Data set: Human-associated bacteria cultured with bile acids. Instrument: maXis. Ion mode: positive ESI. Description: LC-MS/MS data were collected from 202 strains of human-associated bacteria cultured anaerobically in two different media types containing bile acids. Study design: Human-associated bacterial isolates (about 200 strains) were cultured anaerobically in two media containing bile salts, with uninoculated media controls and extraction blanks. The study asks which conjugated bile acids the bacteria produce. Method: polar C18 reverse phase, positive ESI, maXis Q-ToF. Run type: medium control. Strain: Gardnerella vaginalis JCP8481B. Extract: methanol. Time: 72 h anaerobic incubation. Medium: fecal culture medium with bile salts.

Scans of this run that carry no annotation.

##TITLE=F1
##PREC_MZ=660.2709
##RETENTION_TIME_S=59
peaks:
add_peak(246.133, 100) add_peak(200.126, 20) add_peak(247.134, 18) add_peak(97.028, 16) add_peak(228.122, 15)
add_peak(218.136, 12) add_peak(264.141, 11) add_peak(115.038, 10) add_peak(332.168, 10) add_peak(133.045, 9)
//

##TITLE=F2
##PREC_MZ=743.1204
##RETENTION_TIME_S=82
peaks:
add_peak(622.028, 100) add_peak(122.095, 17) add_peak(105.071, 17) add_peak(623.034, 11) add_peak(123.098, 11)
add_peak(539.989, 6) add_peak(147.073, 5) add_peak(527.528, 5) add_peak(559.061, 5) add_peak(477.030, 5)
//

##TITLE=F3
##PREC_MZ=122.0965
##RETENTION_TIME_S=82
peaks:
add_peak(105.070, 100) add_peak(103.054, 88) add_peak(79.054, 52) add_peak(77.039, 45) add_peak(105.043, 42)
add_peak(95.049, 23) add_peak(106.073, 21) add_peak(104.061, 17) add_peak(78.984, 15) add_peak(78.045, 10)
//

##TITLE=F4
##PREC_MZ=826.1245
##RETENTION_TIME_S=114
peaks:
add_peak(622.027, 100) add_peak(188.072, 37) add_peak(205.096, 28) add_peak(623.028, 14) add_peak(159.090, 7)
add_peak(540.980, 7) add_peak(618.215, 5) add_peak(463.666, 5) add_peak(617.189, 5) add_peak(616.463, 5)
//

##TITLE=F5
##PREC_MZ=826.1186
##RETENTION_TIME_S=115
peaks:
add_peak(622.027, 100) add_peak(188.071, 31) add_peak(623.035, 28) add_peak(624.025, 6) add_peak(540.006, 4)
add_peak(189.078, 4) add_peak(205.099, 4) add_peak(170.059, 3)
//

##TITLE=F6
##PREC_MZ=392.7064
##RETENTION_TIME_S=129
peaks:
add_peak(189.087, 100) add_peak(86.061, 29) add_peak(177.104, 24) add_peak(190.094, 19) add_peak(120.078, 18)
add_peak(210.084, 14) add_peak(251.068, 13) add_peak(195.110, 13) add_peak(250.035, 12) add_peak(204.054, 12)
//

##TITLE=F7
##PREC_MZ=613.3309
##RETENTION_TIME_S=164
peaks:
add_peak(120.081, 100) add_peak(219.148, 74) add_peak(217.133, 52) add_peak(247.144, 38) add_peak(199.107, 23)
add_peak(613.333, 21) add_peak(228.105, 21) add_peak(169.097, 20) add_peak(220.147, 16) add_peak(211.147, 16)
//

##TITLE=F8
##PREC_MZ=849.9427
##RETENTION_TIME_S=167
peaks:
add_peak(422.200, 100) add_peak(846.415, 95) add_peak(845.908, 70) add_peak(183.150, 66) add_peak(846.902, 63)
add_peak(415.231, 57) add_peak(416.235, 53) add_peak(847.419, 49) add_peak(535.286, 46) add_peak(211.144, 46)
//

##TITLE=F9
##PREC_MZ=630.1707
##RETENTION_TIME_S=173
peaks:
add_peak(303.084, 100) add_peak(331.097, 60) add_peak(476.117, 36) add_peak(325.068, 18) add_peak(483.112, 14)
add_peak(377.053, 13) add_peak(521.097, 12) add_peak(301.070, 11) add_peak(304.087, 11) add_peak(419.067, 10)
//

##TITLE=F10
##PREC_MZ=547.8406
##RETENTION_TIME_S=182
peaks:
add_peak(86.096, 100) add_peak(376.719, 27) add_peak(183.147, 27) add_peak(376.219, 26) add_peak(231.164, 25)
add_peak(313.695, 23) add_peak(362.219, 23) add_peak(336.196, 13) add_peak(240.156, 12) add_peak(353.228, 12)
//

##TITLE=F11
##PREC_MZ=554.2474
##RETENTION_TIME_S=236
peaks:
add_peak(554.247, 100) add_peak(536.234, 14) add_peak(518.219, 6) add_peak(429.942, 5) add_peak(503.050, 5)
add_peak(438.214, 4) add_peak(357.089, 4) add_peak(537.240, 4) add_peak(388.858, 4) add_peak(229.158, 3)
//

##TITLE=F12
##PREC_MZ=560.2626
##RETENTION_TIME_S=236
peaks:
add_peak(560.264, 100) add_peak(506.229, 9) add_peak(557.247, 6) add_peak(482.799, 5) add_peak(236.908, 4)
add_peak(300.135, 4) add_peak(388.159, 4) add_peak(152.058, 4) add_peak(296.134, 4) add_peak(402.185, 4)
//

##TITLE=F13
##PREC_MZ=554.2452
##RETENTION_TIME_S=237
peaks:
add_peak(554.248, 100) add_peak(536.233, 12) add_peak(500.209, 6) add_peak(518.205, 5) add_peak(537.255, 4)
add_peak(435.235, 3) add_peak(424.824, 2) add_peak(272.902, 2) add_peak(286.144, 2) add_peak(397.306, 2)
//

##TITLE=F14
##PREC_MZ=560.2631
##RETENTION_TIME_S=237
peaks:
add_peak(560.261, 100) add_peak(557.248, 6) add_peak(226.088, 4) add_peak(204.959, 4) add_peak(506.239, 4)
add_peak(90.974, 4) add_peak(301.204, 3) add_peak(144.117, 3) add_peak(525.230, 3) add_peak(220.909, 3)
//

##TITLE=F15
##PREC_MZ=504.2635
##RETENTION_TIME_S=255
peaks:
add_peak(504.260, 100) add_peak(486.243, 10) add_peak(254.102, 8) add_peak(487.259, 7) add_peak(502.321, 7)
add_peak(210.047, 6) add_peak(460.281, 6) add_peak(372.995, 6) add_peak(374.105, 6) add_peak(120.080, 6)
//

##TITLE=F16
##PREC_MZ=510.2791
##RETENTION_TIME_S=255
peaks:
add_peak(510.278, 100) add_peak(227.171, 12) add_peak(281.169, 10) add_peak(214.919, 9) add_peak(225.078, 8)
add_peak(250.935, 8) add_peak(395.958, 8) add_peak(275.988, 7) add_peak(229.151, 7) add_peak(283.774, 7)
//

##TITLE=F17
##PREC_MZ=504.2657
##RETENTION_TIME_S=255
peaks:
add_peak(504.263, 100) add_peak(486.248, 11) add_peak(324.001, 7) add_peak(380.112, 6) add_peak(164.994, 5)
add_peak(299.124, 4) add_peak(217.183, 4) add_peak(345.198, 4) add_peak(391.019, 4) add_peak(487.258, 4)
//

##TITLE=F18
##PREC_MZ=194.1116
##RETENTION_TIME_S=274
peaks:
add_peak(135.043, 100) add_peak(107.048, 42) add_peak(136.049, 10) add_peak(95.084, 9) add_peak(100.940, 8)
add_peak(138.066, 8) add_peak(164.074, 8) add_peak(95.045, 7) add_peak(164.040, 6) add_peak(177.118, 6)
//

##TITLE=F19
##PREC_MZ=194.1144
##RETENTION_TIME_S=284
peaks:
add_peak(135.044, 100) add_peak(107.049, 55) add_peak(99.003, 14) add_peak(154.076, 10) add_peak(149.045, 9)
add_peak(85.944, 9) add_peak(135.011, 8) add_peak(130.063, 8) add_peak(132.925, 8) add_peak(112.986, 7)
//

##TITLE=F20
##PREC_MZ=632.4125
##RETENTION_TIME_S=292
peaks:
add_peak(355.263, 100) add_peak(356.267, 31) add_peak(373.273, 26) add_peak(465.253, 23) add_peak(447.241, 16)
add_peak(431.277, 14) add_peak(483.263, 6) add_peak(466.253, 5) add_peak(448.246, 5) add_peak(374.277, 4)
//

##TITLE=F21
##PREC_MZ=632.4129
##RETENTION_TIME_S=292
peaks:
add_peak(355.263, 100) add_peak(465.251, 29) add_peak(356.266, 27) add_peak(373.273, 22) add_peak(431.276, 16)
add_peak(447.242, 12) add_peak(466.256, 9) add_peak(337.253, 7) add_peak(483.266, 7) add_peak(357.272, 5)
//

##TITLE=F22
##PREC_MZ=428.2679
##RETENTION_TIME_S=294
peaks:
add_peak(355.263, 100) add_peak(356.267, 31) add_peak(411.221, 8) add_peak(245.154, 6) add_peak(357.268, 4)
add_peak(373.273, 4) add_peak(337.254, 4) add_peak(247.168, 4) add_peak(159.116, 4) add_peak(227.179, 3)
//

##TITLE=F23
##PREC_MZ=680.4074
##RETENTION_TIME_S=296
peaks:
add_peak(355.263, 100) add_peak(373.272, 67) add_peak(356.266, 46) add_peak(465.246, 21) add_peak(447.241, 18)
add_peak(632.417, 17) add_peak(374.281, 16) add_peak(632.910, 14) add_peak(623.911, 11) add_peak(623.411, 10)
//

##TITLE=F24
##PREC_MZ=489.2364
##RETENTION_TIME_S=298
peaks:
add_peak(447.238, 100) add_peak(465.256, 79) add_peak(431.279, 37) add_peak(453.255, 35) add_peak(483.263, 30)
add_peak(433.241, 29) add_peak(432.281, 24) add_peak(393.214, 20) add_peak(429.228, 19) add_peak(355.260, 18)
//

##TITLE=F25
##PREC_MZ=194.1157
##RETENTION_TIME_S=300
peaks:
add_peak(135.043, 100) add_peak(107.048, 36) add_peak(194.118, 13) add_peak(149.116, 11) add_peak(113.940, 11)
add_peak(127.164, 10) add_peak(115.012, 8) add_peak(77.036, 8) add_peak(180.910, 8) add_peak(103.057, 7)
//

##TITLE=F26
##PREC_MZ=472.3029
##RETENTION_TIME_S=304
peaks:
add_peak(472.299, 100) add_peak(431.279, 42) add_peak(397.291, 16) add_peak(432.277, 15) add_peak(449.260, 13)
add_peak(454.293, 12) add_peak(100.018, 11) add_peak(322.891, 11) add_peak(294.171, 11) add_peak(86.088, 9)
//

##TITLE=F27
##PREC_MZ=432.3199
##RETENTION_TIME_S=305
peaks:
add_peak(185.136, 100) add_peak(312.809, 82) add_peak(413.273, 77) add_peak(134.106, 76) add_peak(264.273, 74)
add_peak(300.945, 71) add_peak(370.829, 68) add_peak(215.176, 67) add_peak(278.173, 67) add_peak(77.069, 62)
//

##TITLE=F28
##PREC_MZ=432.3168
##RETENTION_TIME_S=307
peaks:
add_peak(201.166, 100) add_peak(294.943, 100) add_peak(158.963, 85) add_peak(109.101, 73) add_peak(339.267, 68)
add_peak(331.871, 67) add_peak(108.091, 64) add_peak(175.893, 64) add_peak(199.150, 62) add_peak(128.951, 61)
//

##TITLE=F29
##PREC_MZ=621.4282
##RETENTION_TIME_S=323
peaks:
add_peak(540.006, 100) add_peak(477.989, 42) add_peak(558.016, 28) add_peak(393.968, 22) add_peak(475.992, 21)
add_peak(455.986, 21) add_peak(413.977, 14) add_peak(351.957, 12) add_peak(541.008, 12) add_peak(331.953, 11)
//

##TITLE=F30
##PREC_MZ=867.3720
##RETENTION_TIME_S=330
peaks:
add_peak(453.167, 100) add_peak(456.179, 23) add_peak(437.202, 18) add_peak(226.952, 17) add_peak(120.082, 15)
add_peak(226.116, 14) add_peak(455.156, 13) add_peak(454.170, 11) add_peak(102.076, 10) add_peak(189.078, 9)
//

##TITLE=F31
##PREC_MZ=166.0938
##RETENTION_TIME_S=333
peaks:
add_peak(84.959, 100) add_peak(121.088, 13) add_peak(93.068, 12) add_peak(98.987, 11) add_peak(137.080, 11)
add_peak(141.972, 11) add_peak(135.069, 10) add_peak(96.050, 9) add_peak(120.084, 8) add_peak(77.036, 7)
//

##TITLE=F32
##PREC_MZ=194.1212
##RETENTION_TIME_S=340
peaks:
add_peak(135.044, 100) add_peak(107.050, 51) add_peak(150.068, 8) add_peak(177.185, 8) add_peak(154.081, 8)
add_peak(79.014, 6) add_peak(136.046, 6) add_peak(111.082, 6) add_peak(123.079, 6) add_peak(123.965, 6)
//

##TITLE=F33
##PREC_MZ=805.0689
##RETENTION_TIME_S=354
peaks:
add_peak(415.282, 100) add_peak(416.285, 21) add_peak(433.293, 16) add_peak(434.295, 4) add_peak(357.278, 3)
add_peak(608.419, 3)
//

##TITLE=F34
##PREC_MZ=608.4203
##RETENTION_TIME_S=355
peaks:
add_peak(357.278, 100) add_peak(358.283, 24) add_peak(449.258, 17) add_peak(431.248, 16) add_peak(467.268, 14)
add_peak(412.272, 7) add_peak(339.268, 7) add_peak(450.265, 7) add_peak(412.772, 5) add_peak(432.251, 5)
//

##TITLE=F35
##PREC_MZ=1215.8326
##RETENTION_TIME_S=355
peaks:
add_peak(823.540, 100) add_peak(824.544, 52) add_peak(829.559, 21) add_peak(825.546, 15) add_peak(437.264, 13)
add_peak(431.257, 6) add_peak(830.560, 4) add_peak(826.555, 3)
//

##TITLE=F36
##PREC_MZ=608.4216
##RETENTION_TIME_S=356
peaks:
add_peak(357.279, 100) add_peak(449.257, 38) add_peak(358.282, 33) add_peak(467.266, 22) add_peak(431.249, 21)
add_peak(450.261, 7) add_peak(432.249, 7) add_peak(359.287, 5) add_peak(275.198, 5) add_peak(339.272, 4)
//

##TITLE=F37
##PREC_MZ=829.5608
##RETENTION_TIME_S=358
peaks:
add_peak(437.264, 100) add_peak(437.192, 31) add_peak(438.265, 24) add_peak(415.282, 9) add_peak(438.200, 8)
add_peak(184.072, 7) add_peak(825.538, 4) add_peak(829.549, 4) add_peak(455.285, 3)
//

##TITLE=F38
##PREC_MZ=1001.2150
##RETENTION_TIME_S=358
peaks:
add_peak(608.418, 100) add_peak(608.921, 76) add_peak(609.423, 26) add_peak(357.281, 15) add_peak(609.928, 11)
add_peak(823.543, 6) add_peak(358.283, 5) add_peak(599.418, 3)
//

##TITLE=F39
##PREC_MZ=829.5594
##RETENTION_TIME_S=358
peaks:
add_peak(437.263, 100) add_peak(437.192, 38) add_peak(438.266, 28) add_peak(829.559, 26) add_peak(415.281, 16)
add_peak(438.196, 14) add_peak(184.071, 5) add_peak(455.274, 4)
//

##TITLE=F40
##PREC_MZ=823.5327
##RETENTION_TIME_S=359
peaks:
add_peak(823.537, 100) add_peak(431.261, 45) add_peak(628.397, 25) add_peak(437.266, 25) add_peak(627.900, 22)
add_peak(437.194, 21) add_peak(627.400, 19) add_peak(433.289, 17) add_peak(449.257, 9) add_peak(467.270, 8)
//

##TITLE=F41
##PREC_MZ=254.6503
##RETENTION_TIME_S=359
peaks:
add_peak(225.134, 100) add_peak(81.069, 34) add_peak(207.123, 33) add_peak(107.083, 28) add_peak(216.124, 27)
add_peak(95.084, 26) add_peak(170.077, 23) add_peak(121.039, 20) add_peak(177.086, 20) add_peak(137.054, 19)
//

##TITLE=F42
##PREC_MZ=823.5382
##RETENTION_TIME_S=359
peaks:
add_peak(823.540, 100) add_peak(437.267, 23) add_peak(467.268, 14) add_peak(431.263, 13) add_peak(627.893, 9)
add_peak(437.186, 7) add_peak(759.409, 6) add_peak(627.390, 6) add_peak(450.256, 6) add_peak(433.253, 5)
//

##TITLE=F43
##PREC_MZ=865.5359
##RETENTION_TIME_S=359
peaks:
add_peak(473.244, 100) add_peak(475.237, 58) add_peak(474.242, 31) add_peak(437.265, 29) add_peak(476.241, 22)
add_peak(80.946, 21) add_peak(537.146, 10) add_peak(635.361, 10) add_peak(823.536, 10) add_peak(284.121, 9)
//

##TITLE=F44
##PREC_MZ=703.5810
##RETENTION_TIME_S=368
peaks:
add_peak(184.073, 100) add_peak(124.998, 25) add_peak(128.953, 15) add_peak(426.215, 12) add_peak(574.251, 10)
add_peak(588.815, 10) add_peak(629.822, 10) add_peak(643.993, 9) add_peak(158.965, 9) add_peak(439.190, 9)
//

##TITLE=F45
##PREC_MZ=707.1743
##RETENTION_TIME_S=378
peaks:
add_peak(184.073, 100) add_peak(707.174, 16) add_peak(174.954, 10) add_peak(158.963, 8) add_peak(514.911, 7)
add_peak(456.892, 7) add_peak(264.935, 6) add_peak(565.557, 6) add_peak(215.071, 5) add_peak(262.277, 5)
//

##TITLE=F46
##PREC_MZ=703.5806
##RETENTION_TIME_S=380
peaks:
add_peak(184.074, 100) add_peak(226.952, 10) add_peak(86.097, 7) add_peak(341.016, 6) add_peak(365.202, 5)
add_peak(407.187, 5) add_peak(184.893, 5) add_peak(381.200, 5) add_peak(569.170, 5) add_peak(144.072, 4)
//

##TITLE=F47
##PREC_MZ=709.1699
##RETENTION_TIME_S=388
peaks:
add_peak(707.170, 100) add_peak(184.077, 60) add_peak(709.169, 44) add_peak(200.951, 16) add_peak(330.918, 15)
add_peak(282.270, 13) add_peak(705.542, 12) add_peak(437.278, 11) add_peak(414.773, 11) add_peak(132.990, 11)
//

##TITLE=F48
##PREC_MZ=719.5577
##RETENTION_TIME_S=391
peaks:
add_peak(184.073, 100) add_peak(310.928, 25) add_peak(578.523, 14) add_peak(470.799, 6) add_peak(383.896, 6)
add_peak(378.828, 5) add_peak(588.181, 5) add_peak(288.930, 5) add_peak(378.919, 5) add_peak(439.353, 5)
//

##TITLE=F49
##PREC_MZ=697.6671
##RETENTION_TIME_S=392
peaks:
add_peak(360.321, 100) add_peak(184.074, 34) add_peak(361.324, 20) add_peak(158.965, 15) add_peak(449.217, 9)
add_peak(198.955, 8) add_peak(474.911, 8) add_peak(356.066, 8) add_peak(173.132, 7) add_peak(466.907, 7)
//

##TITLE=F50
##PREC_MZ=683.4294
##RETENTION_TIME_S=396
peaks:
add_peak(683.434, 100) add_peak(359.018, 16) add_peak(226.946, 15) add_peak(223.065, 15) add_peak(148.952, 11)
add_peak(681.534, 11) add_peak(619.000, 11) add_peak(447.255, 9) add_peak(264.916, 8) add_peak(200.946, 8)
//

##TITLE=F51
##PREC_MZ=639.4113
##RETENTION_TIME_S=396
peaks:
add_peak(639.409, 100) add_peak(184.889, 21) add_peak(226.939, 17) add_peak(254.919, 10) add_peak(267.127, 10)
add_peak(506.105, 10) add_peak(184.077, 9) add_peak(590.959, 9) add_peak(310.929, 8) add_peak(86.097, 8)
//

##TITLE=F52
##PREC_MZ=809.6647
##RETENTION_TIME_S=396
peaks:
add_peak(184.073, 100) add_peak(750.574, 19) add_peak(749.504, 15) add_peak(200.951, 14) add_peak(226.951, 10)
add_peak(752.570, 10) add_peak(146.979, 10) add_peak(627.580, 10) add_peak(542.975, 9) add_peak(336.929, 9)
//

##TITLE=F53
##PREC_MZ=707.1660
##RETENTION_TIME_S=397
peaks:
add_peak(184.073, 100) add_peak(707.169, 30) add_peak(185.076, 10) add_peak(226.956, 4)
//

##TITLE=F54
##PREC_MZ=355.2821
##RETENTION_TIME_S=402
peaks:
add_peak(355.278, 100) add_peak(101.041, 11) add_peak(127.063, 10) add_peak(78.984, 10) add_peak(119.051, 10)
add_peak(96.993, 9) add_peak(312.193, 9) add_peak(107.083, 8) add_peak(143.086, 7) add_peak(149.128, 7)
//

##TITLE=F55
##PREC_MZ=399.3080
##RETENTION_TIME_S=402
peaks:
add_peak(399.308, 100) add_peak(283.265, 15) add_peak(397.230, 13) add_peak(184.075, 12) add_peak(353.169, 10)
add_peak(82.062, 10) add_peak(215.142, 8) add_peak(372.133, 8) add_peak(184.895, 7) add_peak(215.175, 7)
//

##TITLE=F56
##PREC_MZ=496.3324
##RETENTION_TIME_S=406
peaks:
add_peak(158.964, 100) add_peak(226.952, 74) add_peak(90.976, 59) add_peak(294.862, 16) add_peak(454.239, 16)
add_peak(158.934, 15) add_peak(455.149, 12) add_peak(125.082, 12) add_peak(227.952, 11) add_peak(466.084, 11)
//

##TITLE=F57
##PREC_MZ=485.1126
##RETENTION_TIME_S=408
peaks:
add_peak(485.116, 100) add_peak(128.952, 19) add_peak(90.975, 17) add_peak(251.239, 16) add_peak(212.951, 16)
add_peak(256.158, 16) add_peak(185.888, 15) add_peak(225.063, 15) add_peak(207.101, 14) add_peak(158.964, 13)
//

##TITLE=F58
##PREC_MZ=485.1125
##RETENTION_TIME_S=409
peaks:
add_peak(485.107, 100) add_peak(343.215, 15) add_peak(437.265, 14) add_peak(474.912, 12) add_peak(88.080, 11)
add_peak(305.182, 11) add_peak(313.078, 11) add_peak(213.010, 9) add_peak(184.889, 9) add_peak(128.958, 9)
//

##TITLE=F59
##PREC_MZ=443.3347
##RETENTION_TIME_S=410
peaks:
add_peak(443.334, 100) add_peak(184.893, 13) add_peak(317.025, 9) add_peak(187.059, 9) add_peak(262.877, 7)
add_peak(440.147, 7) add_peak(325.309, 7) add_peak(440.244, 6) add_peak(235.129, 6) add_peak(406.965, 6)
//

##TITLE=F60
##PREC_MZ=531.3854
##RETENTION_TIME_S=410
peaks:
add_peak(531.386, 100) add_peak(283.260, 17) add_peak(284.266, 16) add_peak(90.975, 16) add_peak(158.959, 13)
add_peak(346.788, 10) add_peak(176.990, 8) add_peak(278.288, 8) add_peak(146.109, 7) add_peak(190.925, 7)
//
